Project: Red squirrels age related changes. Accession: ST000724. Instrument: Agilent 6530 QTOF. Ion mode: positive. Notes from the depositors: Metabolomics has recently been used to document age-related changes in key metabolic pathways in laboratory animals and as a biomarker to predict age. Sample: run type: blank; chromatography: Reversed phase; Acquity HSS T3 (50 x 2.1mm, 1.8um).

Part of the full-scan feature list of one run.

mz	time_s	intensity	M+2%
903.748	1584	2.1e4	44
909.745	1584	9.6e3	35
889.693	1584	6.3e3	-
672.578	1584	5.8e3	-
182.970	1584	5.8e3	-
879.736	1584	5.2e3	-
138.972	1584	4.0e3	-
925.772	1584	3.2e3	-
929.756	1584	1.7e4	-
901.728	1584	1.1e4	-
902.766	1584	7.2e3	-
882.751	1584	5.1e3	-
923.759	1584	4.4e3	-
865.719	1584	3.3e3	-
900.752	1584	3.3e3	-
877.728	1585	9.9e3	-
629.515	1585	6.9e3	-
891.731	1585	4.9e3	-
876.728	1585	4.3e3	-
924.781	1585	4.1e3	-
953.750	1585	4.0e3	-
885.722	1585	3.2e3	-
167.011	1585	6.3e3	-
815.682	1585	3.8e3	-
774.638	1587	7.0e3	28
796.621	1588	5.5e3	-
871.629	1588	3.4e3	-
882.593	1589	1.2e4	-
846.638	1589	6.2e3	-
867.621	1589	5.6e3	60
825.653	1589	5.3e3	-
442.812	1590	3.2e3	-
413.312	1590	2.0e4	-
551.504	1590	5.5e3	-
806.636	1590	4.9e3	-
885.569	1590	3.0e3	-
422.299	1591	3.3e3	-
878.715	1592	4.0e3	-
879.720	1592	3.6e3	-
865.708	1593	3.2e3	-
885.712	1593	3.1e3	-
931.748	1593	4.1e3	-
822.645	1593	3.5e3	-
642.577	1593	3.4e3	-
780.584	1594	4.1e3	-
908.612	1597	1.3e4	-
435.306	1597	9.6e3	-
832.653	1598	7.0e3	-
436.305	1598	5.4e3	-
910.607	1598	4.9e3	-
894.629	1599	3.7e3	-
893.631	1599	5.2e3	-
895.635	1601	3.2e3	-
695.574	1603	5.7e3	29
897.697	1603	1.2e4	-
898.733	1603	8.6e3	-
922.758	1603	4.0e3	-
927.745	1604	1.5e4	-
820.666	1604	6.6e3	-
848.655	1604	5.3e3	-
955.757	1604	3.6e3	51
892.743	1604	5.0e3	-
669.583	1605	6.5e3	-
889.702	1605	4.7e3	-
851.703	1605	4.6e3	-
867.715	1605	3.2e3	67
900.748	1605	3.1e3	-
668.595	1605	1.1e4	-
928.751	1605	9.9e3	-
879.735	1605	5.7e3	-
646.615	1605	4.0e3	-
902.777	1606	7.8e3	-
749.555	1606	4.3e3	28
640.590	1606	9.9e3	-
923.746	1606	4.0e3	-
626.572	1606	3.8e3	-
800.660	1606	3.7e3	34
853.716	1606	3.2e3	-
886.738	1606	3.1e3	-
885.723	1607	5.3e3	-
313.274	1607	4.8e3	-
906.766	1607	4.8e3	-
339.290	1607	3.9e3	-
690.459	1607	3.8e3	-
959.741	1607	3.7e3	-
627.551	1607	3.6e3	-
626.577	1607	3.6e3	-
679.485	1607	3.2e3	-
612.558	1607	1.8e4	13
317.243	1607	6.5e3	-
675.473	1607	3.6e3	-
690.454	1607	3.6e3	-
883.736	1608	5.0e3	-
874.676	1608	4.7e3	-
667.530	1608	3.8e3	-
633.490	1608	3.3e3	-
875.711	1608	1.8e4	-
901.728	1608	1.2e4	-
817.657	1608	4.4e3	24
824.655	1609	2.2e4	17
